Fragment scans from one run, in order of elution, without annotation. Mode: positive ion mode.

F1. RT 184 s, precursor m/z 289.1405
130.0651 <69>,
131.0862 <69>,
135.0535 <72>,
140.1122 <86>,
145.1003 <87>,
146.1119 <72>,
147.0421 <67>,
148.1254 <67>,
149.9623 <61>,
154.0676 <64>,
158.1158 <67>,
160.1315 <62>,
161.0903 <67>,
167.0758 <64>,
169.0993 <72>,
182.0163 <69>,
183.0893 <61>,
189.1277 <69>,
190.0598 <67>,
209.1095 <61>,
210.1037 <61>,
214.0339 <62>,
225.0788 <69>,
229.1178 <100>,
246.0303 <94>,
273.2119 <160>,
287.1685 <133>,
289.1406 <999>

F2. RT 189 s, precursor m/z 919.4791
189.0523 <52>,
200.1163 <28>,
209.0950 <45>,
220.0710 <36>,
243.1347 <115>,
271.1655 <114>,
272.1711 <45>,
273.1107 <41>,
289.1044 <366>,
290.1049 <75>,
343.1972 <68>,
431.2040 <28>,
437.2250 <50>,
438.2283 <45>,
440.2093 <40>,
449.1611 <27>,
453.2211 <30>,
455.2395 <58>,
471.2345 <999>,
472.2368 <369>,
472.2997 <29>,
473.2434 <134>,
474.2526 <51>,
475.2805 <36>,
503.2120 <39>,
521.2249 <27>,
816.6600 <32>,
919.4755 <44>

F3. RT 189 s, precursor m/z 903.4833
138.0256 <70>,
153.0554 <77>,
189.0564 <72>,
206.0497 <73>,
243.1345 <156>,
271.1655 <167>,
289.1062 <225>,
301.0446 <72>,
327.1890 <96>,
328.1898 <96>,
419.2305 <73>,
423.1723 <72>,
437.2302 <70>,
437.7152 <72>,
439.2026 <87>,
453.2246 <138>,
454.2323 <229>,
455.2381 <802>,
456.2458 <386>,
457.2522 <179>,
458.2444 <72>,
471.2332 <999>,
471.9585 <83>,
472.2363 <510>,
473.2439 <130>,
473.6519 <77>,
475.6899 <79>,
571.6401 <77>

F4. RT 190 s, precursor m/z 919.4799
160.0850 <37>,
173.0928 <25>,
190.0535 <22>,
209.0779 <27>,
243.1338 <290>,
244.1379 <37>,
256.1779 <33>,
271.1665 <60>,
273.1117 <20>,
289.1034 <204>,
290.1098 <44>,
325.1759 <23>,
325.2221 <27>,
343.1855 <35>,
421.2297 <20>,
437.2249 <76>,
438.2328 <34>,
439.2086 <32>,
471.2339 <999>,
472.2382 <262>,
473.2422 <66>,
474.2559 <21>,
476.2514 <23>,
919.4680 <27>

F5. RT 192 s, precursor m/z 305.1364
87.0066 <91>,
107.0865 <85>,
119.0498 <80>,
131.0501 <82>,
131.0870 <104>,
133.1030 <125>,
135.0491 <80>,
143.0860 <78>,
145.0604 <78>,
147.0858 <131>,
168.9882 <94>,
172.0315 <97>,
173.0902 <80>,
177.0723 <78>,
193.1159 <96>,
196.0880 <83>,
205.1243 <94>,
219.0983 <83>,
223.0994 <91>,
244.1114 <86>,
245.0483 <86>,
245.1247 <90>,
245.1511 <82>,
274.1481 <80>,
286.1165 <85>,
290.1842 <91>,
303.1565 <169>,
305.1369 <999>

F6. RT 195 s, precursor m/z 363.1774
125.0615 <62>,
135.0397 <87>,
163.0719 <92>,
165.0510 <325>,
175.0709 <96>,
179.0784 <64>,
180.0741 <78>,
181.0163 <70>,
199.0734 <125>,
199.1089 <93>,
204.1073 <62>,
205.0827 <999>,
206.0919 <108>,
206.1672 <71>,
207.0922 <103>,
219.1040 <106>,
221.1190 <81>,
231.1103 <66>,
245.1138 <316>,
259.1317 <237>,
299.1265 <145>,
305.2381 <63>,
317.1322 <369>,
329.1700 <190>,
330.1744 <86>,
361.1662 <175>,
361.1990 <86>,
363.1732 <115>

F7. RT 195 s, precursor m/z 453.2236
99.0401 <111>,
112.0782 <97>,
116.0637 <95>,
121.1026 <103>,
163.0109 <97>,
170.1077 <107>,
173.0955 <103>,
176.0328 <99>,
195.1196 <120>,
200.1363 <97>,
237.0819 <113>,
243.1420 <152>,
247.1588 <115>,
271.0930 <561>,
272.0975 <134>,
293.2196 <99>,
294.1508 <111>,
351.1646 <113>,
353.1788 <97>,
367.2253 <120>,
368.2520 <105>,
374.1843 <99>,
399.2659 <109>,
406.2373 <136>,
450.2596 <109>,
451.2224 <124>,
451.2508 <136>,
453.2226 <999>

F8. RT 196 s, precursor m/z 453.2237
119.0836 <126>,
120.0186 <85>,
130.0652 <100>,
151.0098 <90>,
173.0682 <94>,
174.0999 <82>,
180.1016 <92>,
211.1032 <85>,
243.1345 <251>,
244.1389 <97>,
257.1167 <92>,
263.0224 <90>,
265.0826 <85>,
271.0938 <292>,
276.1949 <85>,
291.1148 <84>,
302.1497 <84>,
339.1929 <89>,
357.1966 <100>,
366.1201 <90>,
376.1565 <85>,
388.2287 <120>,
406.2428 <122>,
408.2239 <89>,
435.2117 <104>,
440.2513 <82>,
451.1971 <89>,
453.2251 <999>

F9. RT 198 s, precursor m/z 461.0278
83.9101 <67>,
114.1207 <60>,
125.0971 <79>,
126.0360 <66>,
130.0379 <67>,
145.0267 <61>,
148.9720 <112>,
168.0140 <62>,
177.1304 <63>,
178.1251 <62>,
179.0012 <186>,
206.9970 <156>,
208.9947 <196>,
211.0135 <60>,
211.0682 <63>,
219.0620 <999>,
220.0634 <99>,
231.1798 <65>,
242.9745 <369>,
244.1485 <61>,
244.9735 <268>,
271.0818 <62>,
273.0811 <74>,
290.1161 <100>,
306.1253 <65>,
382.1650 <63>,
397.0318 <110>,
399.2379 <62>

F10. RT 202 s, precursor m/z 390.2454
128.0641 <76>,
139.1059 <53>,
141.0729 <54>,
143.0812 <80>,
161.1410 <57>,
178.0709 <62>,
191.0763 <58>,
220.1142 <66>,
221.0765 <52>,
225.0478 <56>,
225.1075 <55>,
227.1547 <58>,
263.0871 <55>,
263.8624 <62>,
270.1161 <86>,
272.0988 <52>,
275.0451 <54>,
340.2089 <55>,
342.1563 <53>,
345.1412 <53>,
371.2207 <55>,
372.2356 <999>,
373.1869 <168>,
373.2340 <352>,
374.2440 <92>,
384.8820 <62>,
388.2078 <86>,
390.2402 <88>

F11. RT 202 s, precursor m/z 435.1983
97.0105 <77>,
97.1321 <77>,
108.0505 <77>,
123.0796 <84>,
133.0718 <87>,
141.0350 <77>,
165.0529 <126>,
182.1051 <80>,
185.1365 <80>,
205.0926 <151>,
219.0967 <101>,
265.1021 <76>,
277.1076 <335>,
284.2006 <76>,
307.1536 <76>,
331.1499 <165>,
372.2365 <317>,
373.2307 <205>,
383.1775 <78>,
388.2295 <108>,
389.2048 <77>,
390.2450 <999>,
391.2430 <202>,
401.1906 <102>,
416.2535 <101>,
418.2737 <199>,
432.2347 <105>,
433.1573 <78>

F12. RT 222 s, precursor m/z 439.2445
105.0695 <29>,
109.0999 <41>,
119.0865 <43>,
168.0839 <28>,
209.0851 <29>,
211.0754 <30>,
220.0863 <30>,
231.0995 <50>,
237.0698 <29>,
255.0988 <207>,
257.1141 <476>,
258.1176 <80>,
268.1455 <28>,
273.0848 <26>,
281.0522 <26>,
340.1947 <27>,
341.2018 <28>,
354.1988 <31>,
373.2419 <42>,
393.1253 <37>,
405.2038 <38>,
407.2174 <46>,
408.2223 <55>,
420.2223 <49>,
421.2338 <26>,
437.2273 <264>,
437.2841 <42>,
439.2455 <999>

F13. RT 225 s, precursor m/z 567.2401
134.0954 <46>,
145.0650 <44>,
161.0626 <41>,
195.0306 <38>,
217.1228 <38>,
218.1181 <40>,
236.1419 <41>,
244.1373 <47>,
264.1792 <45>,
284.1300 <49>,
286.1499 <53>,
297.2858 <39>,
298.1959 <40>,
303.1209 <47>,
316.1729 <48>,
323.0860 <40>,
324.1177 <55>,
347.1406 <37>,
369.1547 <43>,
396.1686 <64>,
407.0424 <40>,
421.2874 <56>,
457.3396 <43>,
462.3074 <49>,
486.2579 <55>,
549.3307 <38>,
564.3687 <38>,
567.2407 <999>

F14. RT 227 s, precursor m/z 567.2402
117.0694 <39>,
155.0685 <31>,
158.1034 <31>,
177.0510 <30>,
178.1252 <31>,
181.0993 <35>,
215.1187 <32>,
231.0832 <57>,
255.1133 <39>,
259.1537 <38>,
273.0452 <36>,
281.1422 <31>,
281.1855 <31>,
287.1630 <50>,
289.1713 <32>,
295.1553 <36>,
299.2010 <32>,
341.1557 <33>,
350.6838 <39>,
353.1443 <32>,
357.1652 <31>,
369.1458 <41>,
405.1455 <33>,
409.2018 <30>,
441.1874 <42>,
488.1297 <30>,
495.1775 <40>,
567.2414 <999>

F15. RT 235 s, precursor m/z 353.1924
105.0695 <150>,
117.0714 <125>,
149.0591 <138>,
151.0717 <138>,
157.0966 <129>,
170.1078 <106>,
175.1528 <106>,
177.0915 <120>,
205.1285 <111>,
217.1199 <206>,
219.1368 <132>,
220.1357 <127>,
221.1150 <711>,
229.1209 <109>,
231.0743 <107>,
235.1291 <308>,
239.1352 <115>,
292.1984 <111>,
293.1313 <143>,
299.2010 <156>,
315.1951 <274>,
319.1860 <469>,
321.1259 <106>,
333.1992 <118>,
333.2361 <111>,
334.2106 <109>,
349.1959 <127>,
353.1913 <999>

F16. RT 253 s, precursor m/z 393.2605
105.0694 <77>,
107.9678 <77>,
139.0381 <91>,
151.0366 <121>,
151.1004 <79>,
192.1232 <103>,
207.0599 <94>,
207.9573 <104>,
209.0868 <81>,
221.1271 <86>,
245.0774 <111>,
246.0847 <101>,
247.1621 <173>,
261.0508 <81>,
263.0877 <244>,
264.0902 <119>,
287.1660 <79>,
289.1094 <81>,
305.1374 <126>,
311.1572 <146>,
315.2042 <87>,
317.1754 <82>,
323.1595 <119>,
327.1760 <91>,
331.1972 <87>,
334.1522 <87>,
391.2117 <183>,
393.2611 <999>

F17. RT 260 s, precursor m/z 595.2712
136.0570 <25>,
177.0563 <22>,
192.1006 <27>,
205.0884 <22>,
210.1472 <36>,
211.0744 <26>,
260.1253 <33>,
283.0007 <24>,
288.0994 <27>,
291.1786 <72>,
331.2044 <25>,
336.1671 <23>,
342.2005 <24>,
344.1657 <22>,
344.2264 <48>,
346.1988 <105>,
402.2224 <21>,
415.3074 <76>,
416.3051 <24>,
428.2487 <23>,
429.2832 <21>,
430.2916 <39>,
488.2969 <28>,
489.2920 <32>,
549.2471 <27>,
577.3514 <22>,
593.4049 <26>,
595.2717 <999>

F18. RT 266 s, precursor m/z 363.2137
99.0460 <167>,
145.1001 <283>,
157.1055 <240>,
161.0962 <262>,
163.1119 <227>,
210.1500 <200>,
213.1256 <186>,
229.1207 <189>,
231.1345 <186>,
274.1545 <172>,
295.1655 <189>,
297.1884 <182>,
305.1502 <293>,
307.1375 <363>,
317.1679 <323>,
323.1508 <167>,
325.1468 <225>,
325.2149 <272>,
331.1825 <195>,
341.1638 <161>,
343.2251 <190>,
345.2067 <287>,
361.1240 <199>,
361.1556 <273>,
361.1942 <886>,
361.2350 <535>,
361.3160 <174>,
363.2148 <999>

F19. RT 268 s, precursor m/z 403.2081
109.0277 <58>,
157.0632 <49>,
164.0816 <58>,
165.0520 <192>,
175.0738 <56>,
177.0551 <61>,
193.0820 <52>,
199.0718 <88>,
205.0833 <970>,
206.0856 <110>,
215.1050 <54>,
219.0984 <85>,
220.1055 <51>,
239.1026 <53>,
245.1147 <999>,
246.1155 <165>,
247.1223 <47>,
285.1480 <164>,
298.1478 <46>,
299.1584 <213>,
301.1756 <45>,
339.1581 <63>,
357.1663 <879>,
358.1701 <166>,
359.1779 <45>,
369.2021 <99>,
401.2277 <48>,
403.2050 <212>

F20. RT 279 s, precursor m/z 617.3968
173.0558 <77>,
174.0627 <75>,
176.0376 <77>,
187.0719 <88>,
191.1527 <75>,
231.0906 <83>,
243.0886 <114>,
245.1109 <142>,
257.1109 <85>,
261.1111 <80>,
264.1624 <80>,
280.1144 <78>,
309.2001 <114>,
311.0930 <78>,
313.1696 <172>,
315.1891 <85>,
329.1784 <117>,
331.1511 <92>,
331.1845 <999>,
332.1880 <313>,
342.1479 <83>,
362.1768 <95>,
432.2561 <81>,
441.1944 <95>,
522.7203 <78>,
614.3422 <117>,
615.2975 <85>,
615.3313 <91>

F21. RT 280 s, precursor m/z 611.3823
173.0742 <134>,
193.0877 <124>,
227.1005 <112>,
239.0943 <999>,
240.0970 <260>,
252.1047 <116>,
257.1056 <755>,
258.1065 <191>,
271.1254 <122>,
289.1363 <134>,
290.1447 <124>,
307.1593 <774>,
308.1623 <175>,
321.1712 <124>,
323.1476 <189>,
323.1789 <108>,
325.1687 <784>,
326.1653 <223>,
331.1839 <213>,
343.1797 <205>,
344.1750 <120>,
349.1341 <124>,
349.2159 <118>,
360.2213 <124>,
401.2319 <110>,
439.2342 <112>,
504.3015 <112>,
507.3019 <136>

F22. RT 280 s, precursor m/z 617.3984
102.0916 <59>,
116.9890 <83>,
131.0131 <47>,
159.0384 <48>,
173.0543 <94>,
175.0093 <47>,
179.0690 <49>,
191.0675 <49>,
250.1523 <49>,
257.1126 <179>,
279.2491 <46>,
285.1469 <51>,
305.1087 <46>,
309.2039 <78>,
313.1731 <139>,
315.1856 <47>,
317.0859 <49>,
325.1714 <50>,
329.1723 <51>,
331.1852 <999>,
332.1888 <121>,
347.2140 <79>,
349.1526 <50>,
365.2704 <54>,
504.2122 <47>,
529.2744 <47>,
614.3372 <62>,
615.3635 <54>

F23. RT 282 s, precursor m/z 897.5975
209.0839 <63>,
227.0945 <87>,
239.0939 <926>,
240.0973 <96>,
243.0901 <66>,
253.1096 <77>,
257.1056 <622>,
258.1063 <148>,
275.1175 <81>,
307.1582 <999>,
308.1591 <168>,
323.1512 <68>,
324.1542 <70>,
325.1689 <679>,
326.1702 <157>,
327.1740 <63>,
331.1847 <284>,
341.1646 <77>,
343.1788 <155>,
409.2217 <76>,
439.2377 <196>,
440.2380 <105>,
507.2984 <329>,
508.2985 <109>,
611.3821 <929>,
612.3826 <349>,
613.3867 <108>,
617.4002 <113>

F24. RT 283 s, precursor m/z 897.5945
225.0783 <50>,
239.0955 <999>,
240.0976 <149>,
251.0926 <61>,
257.1065 <497>,
258.1112 <57>,
275.1150 <143>,
305.1473 <68>,
307.1577 <699>,
308.1599 <137>,
309.1571 <68>,
325.1676 <692>,
326.1711 <117>,
329.1547 <60>,
331.1852 <117>,
343.1799 <104>,
427.2289 <51>,
439.2361 <278>,
505.2805 <71>,
506.2809 <51>,
507.2978 <206>,
508.3070 <104>,
575.3615 <76>,
611.3801 <752>,
612.3858 <179>,
613.3865 <73>,
615.3723 <53>,
617.4003 <145>

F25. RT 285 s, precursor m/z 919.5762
187.0314 <313>,
191.1146 <281>,
194.9778 <351>,
245.1120 <356>,
277.0691 <675>,
279.0823 <470>,
323.2249 <297>,
329.1414 <551>,
331.1842 <529>,
334.2028 <275>,
343.1476 <292>,
347.1514 <351>,
432.2736 <367>,
448.2129 <286>,
461.2281 <308>,
462.2248 <454>,
501.2594 <378>,
530.2816 <313>,
530.9947 <286>,
541.2900 <281>,
547.2939 <297>,
612.3948 <281>,
615.3472 <378>,
633.3622 <999>,
634.3690 <853>,
639.3831 <832>,
779.4029 <302>,
789.9982 <367>

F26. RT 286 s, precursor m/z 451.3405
151.1100 <109>,
183.1368 <219>,
188.0470 <112>,
193.2004 <92>,
229.0716 <163>,
235.2049 <212>,
239.0953 <138>,
243.0872 <118>,
251.2018 <121>,
255.1734 <85>,
279.0667 <95>,
291.2369 <88>,
300.2512 <85>,
307.1556 <203>,
309.2393 <85>,
325.1678 <291>,
331.2639 <119>,
349.2797 <127>,
350.2773 <128>,
399.3730 <88>,
405.1652 <99>,
415.3191 <209>,
417.3353 <104>,
433.3297 <581>,
434.3302 <128>,
435.3484 <271>,
436.3435 <96>,
451.3412 <999>

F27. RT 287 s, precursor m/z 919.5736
165.1396 <359>,
223.0724 <398>,
229.0426 <307>,
239.0988 <359>,
245.1228 <313>,
257.1197 <568>,
279.1261 <444>,
313.1743 <307>,
347.1523 <444>,
397.1527 <418>,
405.2614 <313>,
419.1704 <327>,
423.2382 <327>,
434.1792 <496>,
452.2587 <320>,
463.2835 <307>,
466.1496 <366>,
529.2827 <490>,
560.3005 <366>,
588.3689 <346>,
630.3951 <320>,
633.3656 <999>,
634.3653 <594>,
639.3791 <464>,
641.0337 <327>,
645.2635 <313>,
649.3246 <320>,
805.2910 <385>

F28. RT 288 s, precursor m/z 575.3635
117.0650 <79>,
137.0942 <106>,
141.0940 <89>,
153.1284 <77>,
195.1027 <84>,
233.0907 <80>,
250.1212 <97>,
257.0845 <79>,
264.2146 <91>,
289.1530 <860>,
290.1623 <111>,
291.1909 <999>,
292.1984 <132>,
293.1716 <84>,
294.1675 <99>,
309.2052 <525>,
310.1984 <82>,
311.2128 <123>,
321.1003 <82>,
321.1466 <77>,
323.1292 <77>,
325.1610 <77>,
331.1807 <104>,
374.2647 <79>,
405.1329 <89>,
417.1874 <92>,
450.7740 <84>,
482.2893 <91>

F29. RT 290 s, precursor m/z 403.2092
119.0455 <187>,
140.0417 <230>,
159.0792 <200>,
163.0754 <180>,
165.0524 <988>,
166.0553 <287>,
173.0956 <189>,
199.0722 <456>,
219.0972 <387>,
220.0997 <189>,
229.0739 <154>,
260.1318 <182>,
277.1086 <195>,
285.1468 <764>,
299.1266 <224>,
299.1573 <259>,
300.1307 <178>,
307.1580 <161>,
317.1370 <999>,
318.1389 <152>,
325.1614 <232>,
326.1743 <202>,
331.1809 <226>,
357.1636 <152>,
369.2007 <534>,
370.2039 <178>,
401.2362 <239>,
403.2082 <317>

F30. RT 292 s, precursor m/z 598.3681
77.0219 <34>,
146.1240 <35>,
149.0910 <130>,
181.0883 <33>,
195.0983 <34>,
207.0984 <785>,
208.1006 <194>,
227.1183 <32>,
269.8443 <36>,
283.7273 <36>,
290.8316 <32>,
291.1899 <120>,
309.2030 <999>,
310.2073 <434>,
311.2079 <84>,
313.1746 <110>,
314.1802 <58>,
330.2065 <38>,
346.1967 <96>,
426.2281 <38>,
456.2756 <50>,
478.3025 <38>,
528.3239 <60>,
536.1434 <36>,
550.7305 <35>,
567.3845 <32>,
596.3306 <41>,
598.3709 <129>

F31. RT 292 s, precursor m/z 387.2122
129.0727 <57>,
138.0443 <53>,
149.0914 <79>,
164.0797 <86>,
175.0832 <55>,
180.9946 <52>,
183.0999 <58>,
205.0813 <60>,
206.0840 <54>,
207.0995 <703>,
211.0628 <96>,
229.0798 <55>,
245.1213 <74>,
260.1369 <111>,
274.1789 <53>,
291.1881 <95>,
299.1208 <57>,
307.1532 <60>,
308.1167 <53>,
309.2030 <999>,
310.2093 <171>,
311.1490 <53>,
340.1853 <77>,
343.1948 <65>,
346.0138 <60>,
364.6929 <66>,
372.2190 <61>,
385.1926 <130>

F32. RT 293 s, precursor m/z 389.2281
116.9679 <54>,
121.0650 <109>,
133.0852 <55>,
138.0928 <105>,
140.0555 <70>,
164.0832 <85>,
168.0627 <55>,
181.0474 <53>,
182.0882 <53>,
205.0819 <207>,
207.0989 <463>,
208.1040 <99>,
217.0901 <63>,
217.1194 <60>,
260.1365 <138>,
261.1530 <61>,
289.1418 <56>,
290.1562 <52>,
301.1431 <54>,
309.2017 <999>,
310.2053 <169>,
311.2084 <78>,
311.2545 <57>,
326.3029 <69>,
369.1819 <114>,
371.2286 <52>,
374.1872 <53>,
389.2333 <60>

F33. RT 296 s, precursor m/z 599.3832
80.1019 <35>,
137.0965 <50>,
139.0774 <34>,
147.9654 <41>,
158.1156 <41>,
206.0897 <35>,
206.1239 <41>,
207.0987 <550>,
208.1028 <337>,
216.0943 <34>,
229.0736 <35>,
286.1259 <37>,
291.1857 <51>,
309.2021 <999>,
310.2058 <931>,
311.2103 <224>,
313.1739 <72>,
328.2095 <87>,
336.2553 <34>,
360.0024 <35>,
360.2335 <281>,
361.2315 <104>,
361.3102 <41>,
363.1929 <41>,
528.3177 <49>,
528.3556 <43>,
596.3633 <50>,
597.3611 <63>

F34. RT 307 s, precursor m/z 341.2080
105.0714 <36>,
109.0998 <34>,
113.0961 <42>,
117.0737 <41>,
122.0946 <44>,
129.0706 <33>,
141.0728 <36>,
150.1355 <33>,
152.1149 <38>,
161.1359 <37>,
168.8820 <42>,
182.0675 <35>,
187.1459 <37>,
199.1409 <34>,
211.1523 <36>,
217.1228 <38>,
223.7865 <38>,
225.1642 <34>,
263.1612 <34>,
264.0402 <42>,
281.2054 <34>,
282.1240 <34>,
301.2178 <34>,
313.1653 <36>,
323.1986 <259>,
325.2083 <56>,
339.1940 <103>,
341.2092 <999>

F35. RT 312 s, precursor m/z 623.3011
105.0694 <57>,
143.0822 <69>,
202.1121 <61>,
230.1245 <72>,
233.1328 <57>,
240.8785 <64>,
242.0321 <64>,
242.2834 <57>,
263.1224 <69>,
269.0441 <60>,
277.1880 <70>,
303.1864 <61>,
319.2131 <79>,
323.1402 <97>,
354.2632 <58>,
355.2942 <67>,
359.3197 <67>,
374.2265 <69>,
386.1479 <73>,
403.1567 <78>,
415.3077 <72>,
428.1373 <60>,
447.2697 <70>,
531.2930 <58>,
540.9383 <69>,
554.2397 <76>,
588.3738 <72>,
623.3057 <999>

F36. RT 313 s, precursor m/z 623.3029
109.1039 <34>,
151.0758 <31>,
164.9478 <32>,
173.0850 <30>,
174.0867 <28>,
223.1051 <32>,
262.0065 <32>,
288.1126 <35>,
291.0728 <34>,
291.1960 <56>,
303.2036 <36>,
320.1169 <30>,
339.1951 <32>,
349.1310 <32>,
356.2101 <28>,
356.2364 <28>,
357.2050 <41>,
379.1865 <29>,
391.1781 <30>,
391.4301 <29>,
418.1883 <34>,
440.0631 <36>,
469.5160 <43>,
539.7491 <32>,
555.1068 <32>,
569.2068 <34>,
586.0924 <31>,
623.3037 <999>

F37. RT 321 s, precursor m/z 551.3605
117.0657 <90>,
162.0882 <74>,
173.1318 <68>,
179.1036 <67>,
195.1164 <70>,
201.0492 <74>,
237.1549 <74>,
259.1614 <86>,
259.9451 <70>,
263.1302 <674>,
264.1298 <176>,
265.1404 <107>,
279.1916 <611>,
281.1385 <207>,
281.1949 <74>,
283.1507 <78>,
293.2130 <114>,
295.1570 <999>,
296.1573 <241>,
303.1165 <70>,
308.2597 <70>,
313.1736 <167>,
331.1861 <72>,
344.2129 <71>,
356.2196 <77>,
390.6659 <80>,
447.1678 <70>,
551.3587 <946>

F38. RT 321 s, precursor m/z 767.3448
176.0826 <50>,
232.0973 <45>,
245.1317 <53>,
260.1377 <59>,
264.1626 <46>,
279.1227 <54>,
303.1504 <52>,
314.1689 <55>,
360.1722 <53>,
385.2287 <52>,
386.2020 <44>,
389.2318 <49>,
405.2199 <53>,
418.2039 <45>,
429.2863 <50>,
434.2946 <45>,
436.2754 <66>,
489.1272 <48>,
494.2820 <52>,
513.2353 <48>,
513.2669 <46>,
515.0224 <48>,
515.2212 <45>,
583.2473 <48>,
639.8843 <48>,
755.8615 <46>,
765.3631 <50>,
767.3480 <999>

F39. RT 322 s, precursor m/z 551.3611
147.1193 <24>,
221.1111 <29>,
263.1314 <278>,
264.1377 <34>,
266.1397 <21>,
277.1780 <32>,
279.1925 <632>,
280.1956 <171>,
281.1432 <83>,
281.1981 <47>,
283.1518 <25>,
293.2071 <176>,
294.2035 <39>,
295.1573 <353>,
295.1844 <251>,
296.1633 <96>,
299.2016 <35>,
301.1690 <31>,
313.1661 <171>,
314.1750 <53>,
331.1746 <26>,
331.2125 <22>,
356.2174 <31>,
408.1993 <24>,
440.2558 <23>,
519.3449 <31>,
549.3008 <23>,
551.3608 <999>

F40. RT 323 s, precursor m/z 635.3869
145.0697 <45>,
151.1124 <52>,
155.0871 <43>,
187.1593 <47>,
203.1829 <41>,
231.1023 <59>,
235.1701 <50>,
252.0797 <46>,
253.0802 <58>,
254.1157 <48>,
263.1287 <50>,
290.0955 <45>,
300.2061 <53>,
301.0413 <61>,
301.1755 <999>,
302.1781 <107>,
361.1803 <76>,
362.1816 <151>,
376.2488 <52>,
379.1840 <292>,
380.1897 <70>,
380.2785 <60>,
404.1640 <41>,
434.0587 <44>,
476.9280 <45>,
500.1407 <42>,
579.3657 <48>,
580.1804 <43>

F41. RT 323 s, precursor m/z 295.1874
111.0773 <77>,
121.0641 <114>,
122.0681 <85>,
139.0682 <78>,
150.1329 <72>,
152.0412 <74>,
152.0804 <72>,
160.1320 <228>,
162.1353 <74>,
180.1127 <131>,
181.1186 <89>,
196.0380 <78>,
196.1040 <89>,
208.1120 <91>,
220.8573 <94>,
221.1156 <999>,
222.1178 <125>,
235.1262 <80>,
249.1456 <115>,
250.1528 <105>,
253.2028 <91>,
275.2233 <78>,
277.1726 <226>,
279.1930 <83>,
281.1452 <109>,
293.2067 <556>,
293.2439 <228>,
295.1842 <645>

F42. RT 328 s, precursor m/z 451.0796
111.0802 <84>,
119.0827 <95>,
155.0771 <95>,
174.9989 <80>,
187.0203 <92>,
188.0233 <101>,
188.0522 <166>,
189.0544 <159>,
195.0303 <78>,
199.0927 <92>,
204.0831 <78>,
217.0345 <90>,
218.1178 <80>,
295.9724 <90>,
300.1473 <84>,
301.0894 <113>,
335.1818 <86>,
373.2040 <130>,
391.1364 <84>,
394.2656 <138>,
413.1106 <283>,
414.1065 <181>,
415.1020 <139>,
416.1080 <138>,
436.2464 <111>,
449.0819 <831>,
449.2849 <999>,
451.0816 <323>

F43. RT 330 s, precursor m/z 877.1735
173.0406 <20>,
188.0513 <29>,
204.0803 <22>,
241.2615 <25>,
257.0079 <30>,
294.9873 <25>,
355.1471 <77>,
356.1488 <50>,
377.1274 <32>,
391.1205 <127>,
392.1283 <38>,
393.1231 <39>,
413.1051 <402>,
414.1102 <108>,
415.1053 <102>,
416.1100 <36>,
422.5175 <22>,
443.3045 <28>,
449.0816 <999>,
450.0838 <230>,
451.0795 <722>,
451.1537 <26>,
451.8655 <27>,
452.0826 <199>,
452.3134 <24>,
453.0824 <97>,
454.0759 <70>,
701.2842 <22>

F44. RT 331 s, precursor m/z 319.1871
91.0305 <91>,
107.0465 <83>,
127.0772 <86>,
138.0725 <86>,
145.1034 <79>,
151.0832 <91>,
161.0854 <109>,
162.1278 <79>,
165.0067 <104>,
166.0950 <79>,
175.0729 <88>,
177.0970 <118>,
179.0694 <76>,
188.1519 <81>,
194.0868 <93>,
203.1547 <100>,
217.1191 <123>,
218.1265 <999>,
235.1354 <157>,
236.1022 <93>,
250.1172 <106>,
258.2829 <97>,
259.1309 <128>,
260.1414 <83>,
291.1443 <83>,
301.1811 <123>,
301.2177 <118>,
317.2082 <975>

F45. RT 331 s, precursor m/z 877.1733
134.1000 <24>,
173.0360 <27>,
188.0536 <40>,
189.0594 <24>,
219.0968 <24>,
355.1474 <70>,
356.1567 <25>,
377.1232 <33>,
391.1263 <74>,
392.1294 <33>,
393.1189 <47>,
413.1057 <400>,
414.1091 <97>,
415.1023 <193>,
416.1034 <25>,
449.0833 <999>,
450.0857 <309>,
451.0805 <761>,
452.0832 <212>,
453.0776 <184>,
454.0836 <23>,
489.2251 <20>

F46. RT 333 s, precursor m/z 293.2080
103.0755 <76>,
127.1109 <59>,
142.1267 <76>,
149.1324 <66>,
152.0731 <65>,
158.1208 <56>,
160.1335 <250>,
166.8654 <62>,
188.0208 <90>,
197.1292 <70>,
205.1595 <57>,
208.0145 <60>,
214.9258 <63>,
218.1034 <62>,
227.8960 <59>,
246.0367 <74>,
247.2181 <73>,
253.1459 <74>,
259.9006 <97>,
273.2156 <42>,
275.2012 <52>,
277.2187 <77>,
291.0593 <68>,
291.1905 <133>,
293.2069 <999>

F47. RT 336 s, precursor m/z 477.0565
122.0263 <72>,
134.0990 <233>,
134.9772 <70>,
143.0178 <75>,
165.0475 <77>,
173.0285 <73>,
184.8737 <70>,
186.0908 <80>,
188.0519 <999>,
189.0594 <87>,
195.0611 <60>,
219.0948 <110>,
230.1640 <60>,
246.0928 <75>,
251.1358 <70>,
262.1127 <60>,
273.1863 <65>,
294.1061 <75>,
295.1891 <77>,
349.2127 <62>,
368.1753 <75>,
372.2269 <62>,
376.9882 <92>,
394.2228 <60>,
437.1078 <72>,
445.2303 <60>,
461.0669 <60>,
463.0863 <103>

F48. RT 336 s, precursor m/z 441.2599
91.9538 <71>,
107.0308 <77>,
129.9903 <89>,
131.0863 <74>,
151.0416 <71>,
155.0426 <77>,
159.0783 <85>,
173.0641 <77>,
191.0674 <79>,
194.0313 <71>,
213.1148 <71>,
229.0856 <85>,
233.0848 <72>,
237.0052 <77>,
247.0973 <93>,
263.0902 <74>,
273.1095 <999>,
274.1147 <218>,
281.1153 <84>,
307.8026 <77>,
351.1422 <95>,
381.1993 <258>,
400.1491 <74>,
402.2221 <85>,
421.1363 <74>,
423.2505 <226>,
438.2636 <100>,
441.2617 <591>

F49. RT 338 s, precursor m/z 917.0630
208.9990 <54>,
265.9645 <55>,
273.1106 <62>,
284.0292 <54>,
312.2495 <61>,
331.1750 <66>,
340.2222 <61>,
383.1849 <77>,
427.4825 <55>,
433.0497 <999>,
434.0548 <228>,
435.0499 <577>,
436.0470 <254>,
437.0480 <115>,
443.1748 <60>,
469.0294 <854>,
469.0839 <96>,
470.0341 <245>,
470.1112 <67>,
471.0218 <921>,
472.0303 <279>,
473.0250 <297>,
475.0149 <70>,
497.3139 <60>,
504.2799 <55>,
581.0726 <64>,
789.9890 <62>,
915.5431 <59>

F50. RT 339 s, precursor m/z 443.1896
136.0523 <60>,
142.9988 <51>,
143.0260 <192>,
143.0845 <54>,
146.9770 <122>,
156.0181 <73>,
156.0951 <57>,
157.0589 <62>,
161.0449 <58>,
171.0096 <54>,
171.0278 <54>,
173.0316 <58>,
179.0034 <458>,
188.0537 <373>,
199.0789 <60>,
205.0785 <413>,
206.9982 <349>,
241.1968 <63>,
242.9724 <999>,
273.1100 <158>,
274.1281 <53>,
275.1274 <58>,
284.1065 <58>,
322.2106 <69>,
377.2435 <58>,
400.2247 <54>,
429.0313 <57>,
443.1861 <237>

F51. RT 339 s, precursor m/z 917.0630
173.0300 <64>,
178.0799 <70>,
188.0511 <130>,
245.1197 <60>,
274.1379 <61>,
282.0905 <71>,
333.1703 <64>,
334.7488 <59>,
352.1535 <68>,
380.1909 <61>,
415.2752 <61>,
433.0505 <902>,
434.0460 <194>,
435.0457 <450>,
435.9976 <61>,
436.0428 <208>,
437.0452 <106>,
438.0447 <109>,
465.2433 <67>,
469.0255 <470>,
470.0345 <296>,
471.0252 <999>,
472.0239 <91>,
473.0197 <215>,
549.4893 <61>,
552.1658 <61>,
678.0004 <64>,
808.0045 <66>

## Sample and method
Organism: Cyanobacteria
MS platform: maXis
Preparation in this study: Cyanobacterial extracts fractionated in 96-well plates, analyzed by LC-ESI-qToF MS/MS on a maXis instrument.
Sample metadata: method: LC-ESI-qToF MS/MS, maXis
Study: Cyanobacteria
